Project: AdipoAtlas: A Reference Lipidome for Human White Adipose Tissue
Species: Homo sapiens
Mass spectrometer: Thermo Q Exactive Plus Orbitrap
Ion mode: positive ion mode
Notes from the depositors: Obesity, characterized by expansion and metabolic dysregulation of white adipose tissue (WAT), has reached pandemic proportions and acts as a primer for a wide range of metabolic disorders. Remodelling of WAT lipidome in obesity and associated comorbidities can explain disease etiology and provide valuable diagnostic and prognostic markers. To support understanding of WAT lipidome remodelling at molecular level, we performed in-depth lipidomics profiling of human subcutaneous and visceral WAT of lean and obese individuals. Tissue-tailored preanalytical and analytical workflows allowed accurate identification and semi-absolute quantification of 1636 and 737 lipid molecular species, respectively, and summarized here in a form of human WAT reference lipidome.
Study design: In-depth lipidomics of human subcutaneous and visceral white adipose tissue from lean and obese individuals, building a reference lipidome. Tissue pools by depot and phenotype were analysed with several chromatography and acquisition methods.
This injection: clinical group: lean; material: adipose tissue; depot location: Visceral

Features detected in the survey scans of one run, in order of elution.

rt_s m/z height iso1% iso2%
1110 102.092 3.9e6 7 -
1110 745.619 3.1e6 54 10
1110 820.621 2.6e6 44 -
1110 838.631 2.2e6 53 21
1110 184.073 2.1e6 7 -
1110 800.615 1.9e6 56 16
1110 837.619 1.3e6 - -
1110 572.537 1.1e6 37 -
1110 691.526 8.7e5 49 -
1110 767.601 6.0e5 45 -
1110 984.704 6.0e5 78 23
1112 141.000 4.6e6 - -
1112 146.980 3.2e6 - -
1112 121.966 6.6e5 - -
1113 121.122 8.2e5 - -
1113 902.585 6.9e5 59 -
1114 834.597 4.9e6 49 -
1114 740.556 2.8e6 - -
1114 720.580 2.6e6 - -
1114 816.587 2.5e6 - -
1114 214.084 1.3e6 - -
1114 796.583 1.2e6 54 -
1116 146.980 3.1e6 - -
1116 184.073 2.1e6 - -
1117 214.095 1.5e6 - -
1117 775.603 4.6e6 32 6
1117 741.559 1.4e6 - -
1117 817.590 1.3e6 23 -
1118 728.558 1.8e6 41 11
1118 214.084 1.7e6 - -
1118 770.568 1.1e6 - -
1118 159.030 1.0e6 - -
1118 825.619 5.5e5 - -
1118 102.092 2.9e6 - -
1119 638.572 1.8e6 61 17
1119 214.094 8.5e5 - -
1119 215.089 2.0e6 - -
1119 118.065 2.0e6 - -
1119 593.514 1.8e6 46 10
1120 702.542 4.4e6 45 11
1120 602.522 3.2e6 21 6
1120 184.073 2.0e6 - -
1120 664.587 1.6e6 - -
1120 632.473 1.6e6 - -
1120 824.615 1.5e6 - -
1120 639.565 5.6e5 - -
1120 724.524 5.4e5 51 -
1121 214.084 1.6e6 - -
1122 577.510 1.4e6 - -
1122 619.529 1.9e6 50 12
1122 797.651 6.0e5 52 -
1123 631.469 3.7e6 - -
1123 337.273 3.3e6 22 -
1123 774.540 2.6e6 44 11
1123 657.485 2.5e6 47 -
1123 822.637 2.2e6 59 18
1123 572.525 1.8e6 35 10
1123 430.380 1.7e6 30 -
1123 771.635 6.7e5 - -
1123 934.689 5.5e5 58 19
1123 537.487 1.6e6 41 -
1123 778.574 1.2e6 48 -
1123 665.590 8.5e5 - -
1123 186.044 7.2e5 - -
1124 146.980 3.2e6 - -
1124 114.092 1.6e6 - -
1124 214.085 1.7e6 - -
1124 164.013 1.0e6 - -
1125 141.000 5.2e6 - -
1126 146.980 2.9e6 - -
1127 118.065 2.0e6 - -
1127 214.084 1.6e6 - -
1128 146.980 3.2e6 - -
1128 159.030 1.0e6 - -
1129 768.587 3.6e6 49 -
1129 199.189 1.9e6 - -
1129 577.480 1.3e6 - -
1130 102.092 3.6e6 - -
1130 742.572 2.3e6 - -
1130 798.627 1.2e6 - -
1130 177.055 2.3e6 - -
1131 114.092 1.4e6 - -
1131 223.096 1.2e6 - -
1132 214.095 1.4e6 - -
1133 214.084 1.8e6 - -
1133 758.221 8.5e5 62 52
1134 177.055 2.4e6 - -
1134 226.951 8.4e5 - -
1134 184.073 1.4e6 - -
1134 860.613 1.1e6 49 -
1134 566.550 7.8e5 - -
1135 146.980 3.1e6 - -
1135 792.587 2.7e6 47 -
1135 818.603 1.9e6 49 -
1135 743.575 1.1e6 - -
1135 588.532 9.1e5 - -
1135 214.095 1.5e6 - -
1136 236.071 6.2e5 - -
1136 141.000 5.1e6 - -
1136 103.956 1.2e6 - -
1137 728.558 3.7e6 48 10
1137 149.023 2.2e6 - -
1137 184.073 1.5e6 6 -
1137 667.527 1.0e6 48 14
1137 750.540 8.2e5 44 -
1137 570.547 5.5e5 46 -
1138 798.635 1.1e6 76 -
1138 604.499 1.0e6 20 -
1138 146.980 3.3e6 - -
1138 125.986 9.2e5 - -
1139 605.584 9.9e5 - -
1140 603.496 2.7e6 - -
1140 629.511 1.3e6 48 10
1140 146.980 3.3e6 - -
1140 563.503 1.4e6 43 11
1141 214.084 1.8e6 - -
1141 118.065 2.2e6 - -
1142 141.000 4.9e6 - -
1142 160.023 8.5e5 - -
1142 299.258 6.3e5 - -
1143 598.540 2.8e6 42 8
1143 624.556 1.6e6 39 8
1143 798.634 6.9e5 - -
1143 591.496 1.3e6 - -
1143 835.656 7.1e5 - -
1144 214.095 1.5e6 - -
1145 232.119 9.8e5 - -
1146 125.986 9.1e5 - -
1146 964.675 7.0e5 61 -
1146 833.650 4.9e6 50 -
1146 942.694 4.6e6 67 24
1146 782.622 3.7e6 - -
1146 184.073 3.4e6 6 -
1146 968.709 2.4e6 53 -
1146 864.647 1.7e6 60 16
1146 836.613 1.6e6 49 -
1146 732.589 6.2e5 - -
1147 758.605 1.1e6 52 -
1147 759.608 6.0e5 - -
1150 796.108 8.5e5 52 -
1150 788.653 6.8e5 - -
1150 849.606 6.7e5 - -
1151 102.092 3.8e6 7 -
1151 762.645 9.6e5 - -
1151 783.625 8.5e5 18 -
1151 765.609 8.3e5 17 -
1151 797.592 7.0e5 55 -
1151 759.608 5.5e5 - -
1151 788.577 7.8e5 - -
1152 788.585 5.5e5 - -
1152 141.000 4.8e6 - -
1152 214.084 1.9e6 - -
1153 146.980 2.7e6 - -
1153 811.099 1.1e6 - -
1153 755.577 5.9e5 25 -
1153 798.091 5.6e5 - -
1154 549.507 7.9e5 - -
1155 754.574 9.1e5 - -
1156 548.504 2.2e6 - -
1156 747.572 1.4e6 28 -
1156 826.571 1.2e6 47 -
1156 662.571 1.2e6 46 -
1156 688.587 7.0e5 61 -
1156 768.551 6.5e5 - -
1157 141.000 4.6e6 - -
1158 746.569 2.8e6 - -
1158 784.582 2.8e6 - -
1158 807.634 2.5e6 53 14
1158 879.588 1.4e6 - -
1158 852.569 5.6e5 - -
1159 812.602 1.4e6 - -
1160 141.000 5.0e6 - -
1160 177.055 2.4e6 - -
1160 214.084 1.9e6 - -
1161 184.073 1.7e6 - -
1161 918.694 1.0e6 64 -
1161 878.585 2.6e6 - -
1161 118.065 2.1e6 - -
1161 618.545 1.2e6 43 -
1162 223.096 1.2e6 - -
1162 644.561 7.3e5 47 -
1163 141.000 4.7e6 - -
1164 177.055 2.4e6 - -
1164 236.071 5.9e5 - -
1165 623.501 1.0e6 42 -
1165 311.258 9.1e5 22 -
1165 649.516 7.2e5 51 -
1166 214.095 1.8e6 - -
1166 568.530 7.8e5 45 -
1166 226.951 1.2e6 - -
1166 288.922 5.4e5 - -
1167 573.485 1.2e6 35 -
1168 177.055 2.4e6 - -
1168 223.096 1.2e6 - -
1168 214.084 1.6e6 - -
1169 214.085 1.4e6 - -
1170 149.023 2.3e6 - -
1171 146.980 3.4e6 - -
1173 214.095 1.5e6 - -
1173 160.023 8.8e5 - -
1173 159.011 2.2e6 - -
1173 214.084 1.5e6 - -
1174 659.500 2.5e6 44 -
1174 662.511 1.7e6 35 -
1174 831.694 1.4e6 41 15
1174 780.589 1.3e6 54 16
1174 798.636 1.0e6 - -
1174 612.528 7.3e5 - -
1174 944.709 6.6e5 56 -
1175 604.602 1.1e6 - -
1175 646.575 9.0e5 46 -
1175 1240.056 6.6e5 - -
1175 146.980 2.8e6 - -
1175 118.065 2.1e6 - -
1175 669.612 1.7e6 42 13
1175 962.720 9.5e5 70 20
1175 912.707 6.9e5 53 -
1176 337.273 5.6e5 - -
1177 214.095 2.0e6 - -
1177 119.086 5.4e5 - -
1177 662.571 4.5e6 43 -
1177 1212.033 3.5e6 - -
1177 212.074 2.4e6 - -
1177 1238.049 2.1e6 70 -
1177 624.555 1.9e6 51 -
1177 1241.059 1.8e6 76 32
1177 936.704 1.3e6 66 -
1177 776.615 7.8e5 54 -
1177 620.521 7.6e5 - -
1177 1267.075 5.8e5 92 30
1177 620.560 5.4e5 - -
1178 986.720 4.2e6 57 18
1178 621.545 3.1e6 41 -
1178 666.602 2.2e6 48 15
1178 199.188 1.9e6 - -
1178 648.543 1.5e6 22 -
1178 588.547 1.4e6 23 -
1178 668.530 1.1e6 - -
1178 341.305 9.9e5 - -
1178 570.545 5.8e5 - -
1179 1186.017 1.1e6 - -
1180 825.683 5.8e5 - -
1180 619.517 4.4e6 - -
1180 314.277 3.8e6 - -
1180 146.980 3.1e6 - -
1180 667.526 1.7e6 - -
1180 685.498 1.2e6 40 15
1180 569.514 1.1e6 - -
1180 612.530 9.4e5 41 -
1181 633.485 4.4e6 46 -
1181 640.588 2.5e6 - -
1181 1213.037 2.1e6 53 -
1181 214.084 1.4e6 - -
1181 594.545 1.3e6 42 -
1181 552.571 6.6e5 - -
1181 160.023 1.0e6 - -
1182 761.653 3.4e6 48 14
1182 848.652 6.3e5 61 -
1182 508.509 6.0e5 48 -
1182 630.618 1.9e6 - -
1182 1187.021 8.9e5 34 -
1183 159.030 1.4e6 - -
1184 664.587 2.0e6 - -
1184 631.621 8.6e5 - -
1184 607.469 5.8e5 - -
1185 215.095 6.4e5 - -
1186 214.085 1.5e6 - -
1187 665.590 9.1e5 - -
1188 600.568 3.4e6 39 -
1188 962.720 7.7e5 - -
1188 288.922 6.2e5 - -
1188 669.542 1.9e6 50 12
1189 214.084 1.9e6 - -
1189 214.094 1.3e6 - -
1189 214.085 1.5e6 - -
1192 102.092 4.1e6 6 -
1192 565.519 7.3e5 - -
1192 970.725 5.8e5 67 -
1192 994.715 4.3e6 60 20
1192 730.574 3.0e6 45 11
1192 972.733 2.7e6 53 19
1192 821.650 2.3e6 48 16
1192 795.634 2.1e6 47 14
1192 794.603 1.4e6 47 -
1192 802.631 1.2e6 60 18
1192 121.122 1.0e6 - -
1192 819.685 6.5e5 55 -
1192 752.555 6.3e5 50 -
1193 199.188 1.8e6 - -
1193 850.667 1.8e6 59 17
1193 626.571 1.3e6 43 -
1193 647.616 6.9e5 - -
1193 822.635 5.7e5 65 -
1193 652.600 5.5e5 53 -
1194 146.980 3.4e6 - -
1194 118.065 2.0e6 - -
1195 149.023 2.4e6 - -
1195 214.095 1.5e6 - -
1195 223.096 1.4e6 - -
1195 226.951 1.2e6 - -
1195 591.534 6.5e5 - -
1195 668.595 2.0e6 50 11
1195 214.084 1.7e6 - -
1195 631.527 1.6e6 42 11
1195 600.556 9.5e5 31 -
1195 236.071 7.9e5 - -
1197 605.511 1.3e6 - -
1198 646.613 1.5e6 - -
1198 746.605 1.4e6 50 -
1199 177.055 2.7e6 - -
1200 214.095 1.7e6 - -
1200 184.073 1.5e6 - -
1201 159.011 2.4e6 - -
1201 800.652 1.5e6 48 -
1201 825.655 1.0e6 - -
1201 876.683 8.3e5 45 18
1201 796.619 8.1e5 - -
1201 813.723 5.4e5 - -
1203 118.065 1.9e6 - -
1203 114.092 1.6e6 - -
1203 214.084 1.7e6 - -
1204 214.095 1.5e6 - -
1205 837.672 3.6e6 - -
1205 824.652 1.7e6 - -
1205 826.668 1.6e6 52 -
1205 654.566 1.0e6 41 -
1205 594.582 8.0e5 46 -
1206 836.167 1.5e6 26 -
1206 426.319 8.2e5 57 -
1206 750.627 7.1e5 - -
1206 146.980 2.8e6 - -
1207 838.675 7.1e5 24 -
1207 214.095 1.7e6 - -
1209 748.621 5.8e6 45 -
1209 903.653 2.7e6 59 17
1209 102.092 2.7e6 - -
1209 920.709 1.4e6 58 20
1209 620.597 8.9e5 46 13
1209 810.680 6.8e5 65 -
1209 817.695 5.9e5 - -
1210 970.725 5.2e6 69 25
1210 851.639 1.8e6 51 -
1210 832.662 8.1e5 59 -
1210 992.706 8.1e5 55 -
1210 770.603 6.4e5 71 -
1210 591.534 6.3e5 - -
1210 604.602 5.8e5 37 -
1210 214.095 1.7e6 - -
1212 792.670 5.6e5 - -
1213 146.980 3.0e6 - -
1213 214.085 1.8e6 - -
1213 160.023 6.9e5 - -
1213 141.000 5.6e6 - -
1214 102.092 2.8e6 - -
1214 118.065 2.0e6 - -
1214 766.654 7.7e5 - -
1214 104.107 5.8e5 - -
1214 843.665 5.4e5 - -
1214 125.986 1.1e6 - -
1215 141.000 5.4e6 - -
1215 149.023 2.5e6 - -
1216 219.174 1.9e6 - -
1216 680.582 9.4e5 51 -
1216 592.602 8.9e5 - -
1216 842.662 8.9e5 - -
1216 839.699 7.0e5 47 -
1216 823.159 1.1e6 - -
1217 214.084 1.8e6 - -
1218 214.094 1.0e6 - -
1218 822.657 9.5e5 - -
1219 146.980 3.2e6 - -
1219 125.986 9.8e5 - -
1220 141.000 5.3e6 - -
1220 215.089 1.8e6 - -
1221 118.065 2.0e6 - -
1222 810.151 1.3e6 - -
1223 816.647 3.9e6 54 16
1223 184.073 3.8e6 - -
1223 825.624 1.4e6 - -
1223 784.666 9.1e5 53 12
1223 877.637 2.6e6 57 -
1223 946.725 1.2e6 72 20
1224 146.980 3.3e6 - -
1224 102.092 2.9e6 - -
1224 806.647 1.0e6 - -
1225 118.065 1.9e6 - -
1225 214.085 1.6e6 - -
1226 826.627 6.4e5 - -
1226 508.545 5.8e5 - -
1226 114.092 1.5e6 - -
1226 838.629 5.7e5 62 38
1227 790.632 1.7e6 51 -
1227 807.651 5.4e5 - -
1229 214.084 1.8e6 - -
1230 146.980 3.2e6 - -
1230 223.096 1.4e6 - -
1230 819.685 7.6e5 62 18
1231 149.023 2.5e6 - -
1231 159.030 1.3e6 - -
1231 141.000 5.8e6 - -
